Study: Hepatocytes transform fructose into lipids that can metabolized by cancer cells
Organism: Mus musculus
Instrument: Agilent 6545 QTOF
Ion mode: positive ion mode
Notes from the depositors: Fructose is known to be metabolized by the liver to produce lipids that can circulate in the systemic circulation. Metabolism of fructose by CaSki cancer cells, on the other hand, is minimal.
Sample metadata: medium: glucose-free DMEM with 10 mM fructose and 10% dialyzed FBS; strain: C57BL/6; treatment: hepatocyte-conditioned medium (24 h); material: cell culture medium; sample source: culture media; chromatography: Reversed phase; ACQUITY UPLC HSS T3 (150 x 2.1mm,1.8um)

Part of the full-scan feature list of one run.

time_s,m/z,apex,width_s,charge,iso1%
81,201.1,3.5e2,2,-,-
81,365.2,5.2e2,3,-,-
81,153.1,5.0e2,7,-,-
81,156.1,4.3e2,4,-,-
81,155.1,4.1e2,2,-,-
81,216.2,3.4e2,4,-,-
81,193.1,3.1e2,8,-,-
81,207.1,2.8e2,3,-,-
82,152.1,5.3e2,5,-,-
82,267.1,5.1e2,3,-,-
82,208.1,4.6e2,8,-,-
82,196.1,4.2e2,4,-,-
82,156.1,4.2e2,3,-,-
82,182.1,3.9e2,3,-,-
82,151.1,3.8e2,5,-,-
82,214.1,3.3e2,3,-,-
82,188.1,3.1e2,2,-,-
82,197.1,2.8e2,3,-,-
82,184.1,2.3e2,3,-,-
82,183.1,3.4e2,5,-,-
82,506.3,3.3e2,6,-,-
83,235.2,5.6e2,3,-,-
83,181.1,4.0e2,3,-,-
83,301.2,3.7e2,6,-,-
83,160.1,3.6e2,3,-,-
83,569.3,5.6e2,5,-,-
83,155.1,4.8e2,3,-,-
83,385.2,3.7e2,3,-,-
83,451.2,3.6e2,3,-,-
83,422.1,3.5e2,4,-,-
83,652.4,3.2e2,5,-,-
84,462.3,4.8e2,6,-,-
84,526.3,3.7e2,3,-,-
84,613.3,4.3e2,3,-,-
84,168.1,3.4e2,5,-,-
84,511.3,3.1e2,2,-,-
84,229.1,2.6e2,3,-,-
85,521.3,5.7e2,9,-,-
85,353.1,4.7e2,6,-,-
85,362.2,3.6e2,3,-,-
